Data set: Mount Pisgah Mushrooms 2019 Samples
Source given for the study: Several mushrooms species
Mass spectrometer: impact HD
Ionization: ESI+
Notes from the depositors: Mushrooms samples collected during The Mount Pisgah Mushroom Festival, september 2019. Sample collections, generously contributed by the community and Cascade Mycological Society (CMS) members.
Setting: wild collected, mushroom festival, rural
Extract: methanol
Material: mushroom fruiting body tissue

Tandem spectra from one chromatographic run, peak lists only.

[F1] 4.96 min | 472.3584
144.0778:5 236.1326:100 237.1358:12 311.2464:2 454.3470:16 455.3504:5 469.3739:3 472.3581:73

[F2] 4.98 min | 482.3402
174.1259:3 202.0876:8 236.1335:3 379.2732:17 380.2764:4 395.2687:100 396.2721:25 397.2748:2 482.3404:15

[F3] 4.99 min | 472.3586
144.0778:5 236.1325:100 237.1357:12 454.3468:15 455.3501:5 472.3582:74

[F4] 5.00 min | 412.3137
72.0490:7 81.0395:2 88.0817:8 91.0244:29 92.0267:2 105.0433:2 132.0773:3 154.9892:5 299.2446:6 300.1805:6 301.1873:3 320.2465:54 321.2490:12 412.3132:100

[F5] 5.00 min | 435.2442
81.0388:11 93.0403:8 95.0563:19 98.9550:26 109.0728:12 123.0907:7 133.0767:8 147.0930:7 154.9873:16 172.9989:11 263.2218:16 337.2631:100 338.2661:24 432.3774:8

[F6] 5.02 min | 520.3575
417.2906:18 418.2941:5 433.2863:100 434.2901:30 435.2930:4 520.3578:21

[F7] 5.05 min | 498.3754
144.0777:4 162.0900:2 236.1325:100 237.1358:13 480.3635:10 481.3663:4 498.3746:39

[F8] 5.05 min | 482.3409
222.1159:3 379.2733:14 380.2758:4 395.2687:100 396.2721:26 397.2756:4 482.3404:15

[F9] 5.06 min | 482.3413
130.0609:2 222.1156:6 379.2732:15 380.2765:3 395.2691:100 396.2724:25 397.2743:3 482.3401:15

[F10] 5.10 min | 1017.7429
417.2908:5 433.2864:18 434.2899:4 520.3581:100 521.3612:30 522.3641:6 1017.7418:3

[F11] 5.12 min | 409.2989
81.0384:3 83.0294:6 84.0137:20 95.0567:5 101.0419:4 102.0263:2 109.0731:3 129.0398:19 130.0242:100 131.0272:6 133.0760:2 147.0524:27 263.2210:4

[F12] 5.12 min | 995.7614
236.1308:4 349.2234:5 371.1534:3 409.3011:3 433.2873:2 480.3685:6 498.3750:100 499.3780:26 500.3796:6 520.3608:13 521.3640:3 533.3217:3

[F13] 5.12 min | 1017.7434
147.0520:6 339.1821:6 349.2239:14 409.2958:4 433.2917:27 434.2876:6 453.2607:6 498.3718:11 520.3575:100 521.3620:31 522.3687:5 691.4029:6 693.3876:3 727.4551:5

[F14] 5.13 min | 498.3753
144.0776:5 236.1326:100 237.1361:12 480.3635:16 481.3670:5 498.3748:76

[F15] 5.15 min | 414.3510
71.0526:10 79.0228:3 88.0819:100 89.0858:5 105.0415:95 106.0457:10 118.0591:4 119.0576:5 122.0698:32 124.0141:3 136.0506:10 154.9873:4 165.0333:5 277.2007:4

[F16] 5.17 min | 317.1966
79.0237:7 93.0405:6 95.0528:10 103.0274:5 107.0565:11 110.9479:5 131.0602:12 133.0746:6 147.0571:8 147.0987:5 159.0939:6 198.0733:7 273.1742:5 317.1950:100

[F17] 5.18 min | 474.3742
144.0776:4 162.0900:3 236.1325:100 237.1357:12 456.3626:9 457.3666:3 474.3740:35

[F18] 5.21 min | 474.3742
144.0774:3 162.0892:3 236.1327:100 237.1358:12 456.3632:7 457.3646:3 474.3741:28

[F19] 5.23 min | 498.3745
144.0770:5 236.1320:100 237.1361:12 393.2888:5 409.2845:33 410.2865:8 480.3627:16 481.3663:6 496.3573:7 498.3743:81

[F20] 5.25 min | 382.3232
71.0529:10 83.0289:3 84.0135:11 88.0817:100 89.0850:9 105.0412:3 129.0408:7 130.0240:45 147.0508:8 151.0880:4 161.1083:2 256.2474:11 277.2000:11 278.2046:3

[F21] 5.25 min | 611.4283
88.0806:4 95.0580:5 236.1318:4 317.1958:100 318.1989:23 409.2868:12 410.2903:4 474.3786:6 475.3742:4 496.3581:8 497.3595:3 512.3150:4 547.9924:3 608.4127:5

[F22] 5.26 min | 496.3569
236.1326:5 393.2897:14 394.2923:4 409.2849:100 410.2884:27 411.2906:3 496.3558:18

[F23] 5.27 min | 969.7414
393.2904:5 409.2854:17 410.2891:4 496.3568:100 497.3606:28 498.3640:5 969.7420:3

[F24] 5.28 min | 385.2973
81.0372:3 83.0292:8 83.0548:4 84.0135:18 88.0811:9 89.0861:3 107.0602:3 121.0749:5 129.0410:13 130.0240:100 131.0268:6 147.0522:16 256.2495:15 383.3329:9

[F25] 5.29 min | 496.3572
136.0513:2 236.1323:37 237.1357:2 393.2884:14 394.2928:4 409.2850:100 410.2884:26 411.2908:4 480.3612:2 482.3769:3 496.3564:16

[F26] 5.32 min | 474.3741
88.0815:2 105.0087:14 122.0370:12 144.0777:5 236.1326:89 237.1349:11 320.2832:100 321.2870:32 322.2896:4 384.2833:8 385.2878:3 456.3623:15 457.3665:4 474.3737:68

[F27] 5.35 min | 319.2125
67.0197:4 93.0406:7 95.0556:8 107.0613:7 119.0584:5 123.0547:7 145.0766:5 147.0894:5 173.1132:3 196.0555:4 240.0807:4 257.0866:4 259.1057:4 319.2115:100

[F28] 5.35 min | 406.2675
95.0566:7 108.0150:9 131.0600:8 157.0804:7 185.1117:7 192.1166:14 195.0960:7 197.1116:7 211.1306:7 341.1912:7 342.2667:62 343.2699:12 391.2435:8 406.2673:100

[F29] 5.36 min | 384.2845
71.0531:11 88.0818:100 89.0847:4 95.0567:3 105.0088:11 122.0359:2 320.2839:47 321.2863:11 354.1954:2

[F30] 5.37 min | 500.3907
144.0779:5 236.1326:100 237.1358:12 339.2790:2 482.3798:17 483.3829:6 498.3750:5 500.3906:89

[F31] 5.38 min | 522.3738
419.3065:15 420.3103:4 433.2864:8 434.2874:2 435.3019:100 436.3057:30 437.3090:4 463.2990:2 522.3733:19

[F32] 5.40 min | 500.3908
144.0770:5 236.1323:100 237.1361:12 238.1381:2 410.2861:4 480.3636:6 482.3784:12 483.3818:5 498.3747:21 500.3900:63

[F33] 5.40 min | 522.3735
154.9903:2 236.1314:8 337.2608:3 417.2906:9 419.3067:12 420.3093:4 433.2869:72 434.2880:16 435.3020:100 436.3072:27 437.3043:3 463.2989:3 520.3572:19 522.3723:25

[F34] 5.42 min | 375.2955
157.0779:24 195.0967:27 208.1050:14 209.1132:32 210.1202:14 211.1304:15 223.1290:36 234.1242:17 235.1317:44 236.1370:17 249.1475:70 250.1556:78 251.1632:40 375.2955:100

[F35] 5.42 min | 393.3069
157.0780:69 195.0969:41 207.0970:21 209.1128:45 211.1287:23 221.1141:22 223.1304:43 234.1222:28 235.1316:70 249.1475:100 250.1541:99 251.1626:60 375.2953:85 376.2980:21

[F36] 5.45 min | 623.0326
331.9442:8 353.9431:5 373.9554:5 393.9619:19 413.9718:12 415.9667:10 455.9822:16 457.9783:5 475.9888:15 477.9843:27 540.0023:88 541.0074:7 558.0142:28 623.0313:100

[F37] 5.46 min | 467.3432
72.0482:82 105.0402:54 118.0594:43 147.0970:29 159.0890:27 187.0909:37 236.1346:89 322.2621:43 339.1542:25 351.2481:27 393.1864:34 449.2950:25 464.2958:48 465.2921:100

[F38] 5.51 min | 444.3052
91.0246:4 95.0563:3 105.0409:2 119.0220:8 123.0178:13 136.0505:100 137.0544:9 147.0200:11 165.0322:72 166.0358:8 182.0602:38 183.0640:4 296.2831:6

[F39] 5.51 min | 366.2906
67.0211:4 81.0387:9 86.0295:100 87.0136:25 87.0321:5 91.0244:4 93.0384:4 95.0557:15 104.0422:30 105.0423:4 107.0576:4 109.0732:8 133.0756:4 135.0912:4

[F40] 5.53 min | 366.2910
67.0204:3 79.0223:3 81.0389:13 86.0295:100 87.0142:24 87.0330:6 93.0399:5 95.0563:11 104.0426:24 105.0420:4 107.0580:3 109.0745:3 121.0741:4 133.0747:5

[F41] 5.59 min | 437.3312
72.0488:100 81.0397:16 88.0814:43 95.0553:26 105.0409:22 107.0578:15 109.0732:14 154.9877:29 160.9601:14 325.1993:15 334.2993:46 335.3036:17 337.1950:16 337.2608:29

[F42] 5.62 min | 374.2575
62.0260:5 105.0419:9 109.0740:4 118.0584:4 135.0922:5 145.0511:4 291.1524:6 309.1603:19 326.2359:100 327.1697:13 327.2397:23 328.2449:7 372.2445:14 374.2590:6

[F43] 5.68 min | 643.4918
109.0746:3 236.1329:7 315.1774:3 331.2124:28 332.2161:6 333.2278:100 334.2334:21 335.2146:4 388.2266:5 406.2354:10 456.3689:4 474.3748:12 475.3824:4 626.4698:7

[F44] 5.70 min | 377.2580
105.0416:100 122.0702:26 148.0529:15 157.0780:13 195.0954:12 209.1152:12 211.1282:12 235.1299:32 236.1356:16 249.1501:37 250.1558:27 251.1628:27 358.3008:42 375.2964:43

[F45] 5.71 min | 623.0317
269.9218:5 331.9437:9 393.9629:14 413.9694:11 415.9662:9 455.9828:14 457.9792:6 475.9885:20 477.9857:29 478.9892:5 540.0039:82 541.0052:8 558.0156:26 623.0312:100

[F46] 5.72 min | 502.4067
86.0652:3 136.0363:2 144.0769:5 236.1323:100 237.1357:14 341.2925:2 484.3957:14 485.3994:7 499.3767:5 500.3819:5 502.4056:89

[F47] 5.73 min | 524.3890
88.0809:4 130.9765:3 133.0607:3 337.2608:5 421.3214:12 422.3253:4 434.2909:8 435.2963:6 437.3165:100 438.3201:28 439.3263:5 521.3522:6 522.3584:4 524.3864:18

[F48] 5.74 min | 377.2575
88.0825:6 130.9748:10 148.9880:9 167.0036:6 236.1364:10 249.1469:6 317.1643:6 319.1839:6 320.1889:6 335.1796:7 337.1927:14 338.1986:12 375.2999:9 377.2570:100

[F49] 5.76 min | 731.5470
88.0809:6 258.1118:6 277.2045:6 301.1970:7 337.2558:6 377.2573:100 378.2607:17 422.2945:90 423.2959:19 449.2954:7 474.3746:16 498.3749:7 531.3976:6 631.4943:8

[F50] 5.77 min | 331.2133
90.0231:4 95.0548:6 134.0368:4 185.1104:4 215.0868:4 243.0867:14 331.2116:100

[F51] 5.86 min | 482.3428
90.0255:2 97.9943:3 116.0070:4 124.0494:6 142.0621:10 184.0761:17 202.0880:100 203.0912:11 220.0999:11

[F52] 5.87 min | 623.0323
289.9301:5 331.9407:11 351.9485:6 393.9616:11 413.9706:7 415.9644:8 455.9822:14 457.9831:4 475.9922:13 477.9845:29 540.0034:80 541.0045:6 558.0129:23 623.0320:100

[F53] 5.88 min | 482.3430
90.0254:3 97.9946:4 100.0103:3 116.0064:4 124.0487:6 142.0616:12 184.0764:14 185.0806:3 202.0882:100 203.0921:14 220.1001:11 395.2674:4

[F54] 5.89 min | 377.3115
105.0425:10 142.0532:11 149.1076:13 157.0783:100 158.0815:15 159.0932:48 209.1129:12 211.1275:9 223.1307:10 235.1311:14 249.1481:22 250.1553:15 375.2949:27 377.3115:43

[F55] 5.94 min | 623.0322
287.9332:7 331.9439:9 351.9508:7 393.9642:21 413.9688:15 415.9663:15 455.9812:18 475.9885:21 477.9842:34 478.9858:6 540.0023:95 541.0037:12 558.0157:29 623.0303:100

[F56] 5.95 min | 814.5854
353.2567:17 481.3521:13 489.2928:14 512.3584:23 723.5386:15 725.5008:55 726.5105:28 727.5208:100 728.5246:51 753.4893:17 755.5085:17 811.6101:20 812.5688:31 814.5845:89

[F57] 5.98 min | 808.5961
378.2681:14 379.2716:7 451.3107:14 512.3546:9 705.5307:15 706.5406:6 721.5244:100 722.5303:45 723.5330:12 725.5010:9 749.5201:13 750.5245:7 806.5745:10 808.5953:77

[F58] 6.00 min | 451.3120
83.0550:3 86.0304:3 88.0815:4 105.0402:6 122.0708:6 132.0749:7 147.0929:3 172.0204:3 263.2250:5 265.1449:5 337.2556:3 431.3412:3 449.2966:27 451.3110:100

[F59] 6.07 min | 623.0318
289.9316:4 331.9425:8 351.9505:5 393.9619:14 413.9695:9 415.9706:10 455.9826:18 457.9767:6 475.9886:17 477.9838:28 540.0028:82 541.0062:10 558.0155:27 623.0314:100

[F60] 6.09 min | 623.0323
289.9266:6 290.9149:5 331.9408:8 351.9501:12 393.9624:23 413.9695:10 415.9653:13 455.9819:17 475.9897:20 477.9839:27 540.0029:98 541.0043:9 558.0143:33 623.0309:100

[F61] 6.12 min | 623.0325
289.9301:6 331.9438:11 351.9514:10 353.9470:6 393.9623:21 413.9684:15 415.9668:13 455.9832:18 475.9895:24 477.9852:31 540.0043:95 541.0018:8 558.0150:31 623.0317:100

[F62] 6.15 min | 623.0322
289.9315:8 331.9429:11 351.9487:8 353.9484:5 393.9607:18 413.9693:14 415.9643:12 455.9834:20 475.9883:20 477.9836:37 540.0035:86 541.0072:8 558.0156:27 623.0322:100

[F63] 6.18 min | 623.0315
289.9308:6 331.9391:9 351.9538:5 353.9416:5 393.9624:22 413.9688:14 415.9662:12 455.9817:20 475.9880:21 477.9841:33 540.0028:100 541.0075:12 558.0146:29 623.0302:96

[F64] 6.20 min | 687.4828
105.0423:1 335.2094:7 336.2118:1 341.1931:1 375.2382:1 391.2379:4 392.2413:1 547.3565:1 548.3562:1 573.3808:1 575.5014:1 587.3961:1 685.4667:8 687.4821:100

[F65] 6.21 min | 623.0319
88.0815:30 289.9338:5 331.9427:9 351.9507:9 393.9615:19 413.9680:11 415.9645:11 455.9819:15 475.9896:18 477.9857:26 540.0029:82 541.0049:10 558.0131:26 623.0318:100

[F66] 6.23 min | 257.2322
69.0364:8 81.0401:14 83.0543:11 89.0292:19 93.0388:7 95.0549:11 97.0350:6 103.0471:14 107.0571:8 117.0626:5 135.0920:5 155.0434:6 171.0406:100 172.0452:11

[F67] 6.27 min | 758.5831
184.0527:100 185.0559:5 236.1318:5 498.3803:4 500.3902:7 575.5017:24 576.5027:14 599.5016:5 613.4863:4 671.5229:29 672.5295:11 673.5255:5 675.4841:6 684.5585:5

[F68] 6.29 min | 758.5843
184.0529:100 460.3566:5 498.3733:5 500.3850:7 575.5027:37 576.5057:11 599.5063:5 671.5223:49 672.5264:26 673.5428:5 675.4854:13 684.5549:9 755.5557:10 758.5913:35

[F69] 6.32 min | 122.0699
77.0069:44 78.0075:6 79.0213:36 80.0181:4 95.0200:11 103.0264:60 104.0296:9 105.0166:36 105.0413:100 106.0492:6

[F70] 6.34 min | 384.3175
81.0389:3 95.0559:4 103.0263:3 105.0415:100 106.0447:11 109.0735:3 122.0700:17 148.0522:7 190.1025:3 204.1186:4 218.1355:3 232.1512:3 384.3172:9

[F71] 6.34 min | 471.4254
88.0815:79 95.0591:7 105.0410:83 106.0457:11 122.0704:77 148.0508:7 190.1008:9 218.1352:15 232.1521:9 236.1321:25 237.1359:8 245.2094:9 384.3160:100 385.3200:35

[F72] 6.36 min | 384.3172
79.0210:5 88.0816:7 95.0545:5 99.0524:4 105.0415:100 106.0450:8 122.0696:16 148.0522:5 177.0692:8 237.0901:4 246.1666:7 339.3709:8 368.3813:12 384.3120:11

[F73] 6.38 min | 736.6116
236.1335:8 381.2871:21 382.2921:3 435.3236:2 456.3615:8 474.3731:28 475.3781:10 481.3733:3 498.3715:11 499.3817:6 597.4818:4 599.4998:5 733.5195:3 736.6100:100

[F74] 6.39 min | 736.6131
236.1326:13 237.1396:4 381.2929:4 456.3672:5 461.1999:8 474.3736:50 475.3801:20 476.3683:4 480.3647:6 481.3665:6 498.3696:17 499.3840:4 599.5023:9 736.6089:100

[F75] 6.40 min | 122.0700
77.0070:37 79.0227:47 95.0199:38 96.0183:7 103.0258:64 104.0287:11 105.0168:32 105.0414:100 106.0453:9

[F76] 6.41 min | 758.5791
184.0527:100 185.0560:7 236.1316:5 337.2636:6 500.3906:9 575.5024:44 576.5092:9 597.4860:5 599.5015:10 600.5074:4 671.5253:21 672.5223:7 684.5627:4 758.5815:15

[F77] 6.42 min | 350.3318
81.0387:26 83.0538:39 88.0817:96 95.0554:47 97.0712:24 105.0415:20 109.0735:21 156.1153:66 170.1333:100 184.1495:61 198.1647:54 212.1826:21 226.1977:33 350.3305:98

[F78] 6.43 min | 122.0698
77.0069:50 78.0014:11 79.0215:21 80.0208:6 95.0193:28 103.0257:64 104.0298:17 105.0165:30 105.0415:100 106.0415:6

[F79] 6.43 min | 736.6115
88.0811:4 163.9860:3 236.1320:10 456.3674:7 461.2047:3 474.3770:28 475.3758:12 480.3710:3 498.3750:16 499.3792:4 599.5033:7 600.5204:2 734.5608:3 736.6097:100

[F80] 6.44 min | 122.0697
77.0059:53 78.0037:14 79.0235:37 95.0194:20 96.0221:5 103.0256:100 104.0281:16 105.0169:36 105.0413:85 106.0448:19

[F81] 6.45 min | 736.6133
144.0780:6 236.1298:10 237.1352:3 456.3650:5 461.1940:4 474.3756:29 475.3830:10 476.3900:3 480.3610:6 498.3768:13 499.3751:7 599.5051:7 613.4759:3 736.6110:100

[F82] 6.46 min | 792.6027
236.1348:30 498.3774:60 499.3798:21 512.3530:32 652.4807:30 653.4861:14 692.5081:40 693.5139:13 756.5864:55 757.5822:28 774.5892:100 775.5952:49 776.5887:15 792.6008:98

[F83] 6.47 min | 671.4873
81.0387:2 95.0575:2 258.1163:2 301.2533:4 313.2628:2 319.2144:9 375.2393:6 376.2401:2 573.4839:2 575.5046:5 576.5048:4 669.3631:2 669.4357:2 671.4863:100

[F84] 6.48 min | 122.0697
64.9824:5 77.0068:38 78.0034:11 79.0229:33 80.0194:6 95.0197:20 103.0258:56 104.0303:5 105.0157:21 105.0414:100 106.0443:24

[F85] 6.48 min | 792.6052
236.1314:26 494.3442:12 498.3769:66 499.3784:19 512.3555:34 652.4856:26 653.4850:12 692.5098:42 693.5111:12 756.5778:24 757.5798:20 774.5914:92 775.5943:48 792.5999:100

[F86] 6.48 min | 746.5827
259.2273:46 272.2439:67 276.2547:48 277.2392:58 282.2638:28 294.2684:40 530.4923:22 548.5022:58 566.5125:83 567.5146:42 603.5317:35 622.0419:24 730.5674:100 731.5709:32

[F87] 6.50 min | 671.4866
91.0246:2 150.0305:2 317.2010:3 319.2115:10 320.2151:3 329.2846:7 341.1964:3 357.1908:3 375.2464:8 574.4871:3 575.5168:5 576.5078:4 669.4681:13 671.4882:100

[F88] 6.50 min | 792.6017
236.1320:31 494.3493:14 498.3754:57 512.3544:15 652.4763:26 653.4767:13 692.5098:42 693.5082:18 756.5745:28 757.5810:21 774.5912:83 775.6042:39 776.5935:13 792.6012:100

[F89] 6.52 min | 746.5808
259.2274:32 272.2447:75 276.2536:71 277.2422:31 282.2650:38 294.2657:68 530.4893:18 548.5016:76 549.5071:32 566.5120:100 567.5168:57 603.5294:31 653.4713:24 730.5698:44

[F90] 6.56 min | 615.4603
235.1146:3 303.2119:2 317.1957:8 318.2019:3 335.2104:19 336.2115:3 355.0622:4 372.0849:2 479.2105:2 517.3799:2 597.4489:3 598.4664:3 613.4408:11 615.4590:100

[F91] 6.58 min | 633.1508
89.0296:4 97.0346:2 223.0451:4 284.9943:4 299.0428:2 301.0512:6 355.0619:5 356.0585:2 357.0576:5 361.0203:3 386.2280:2 537.4007:2 631.4587:15 633.1495:100
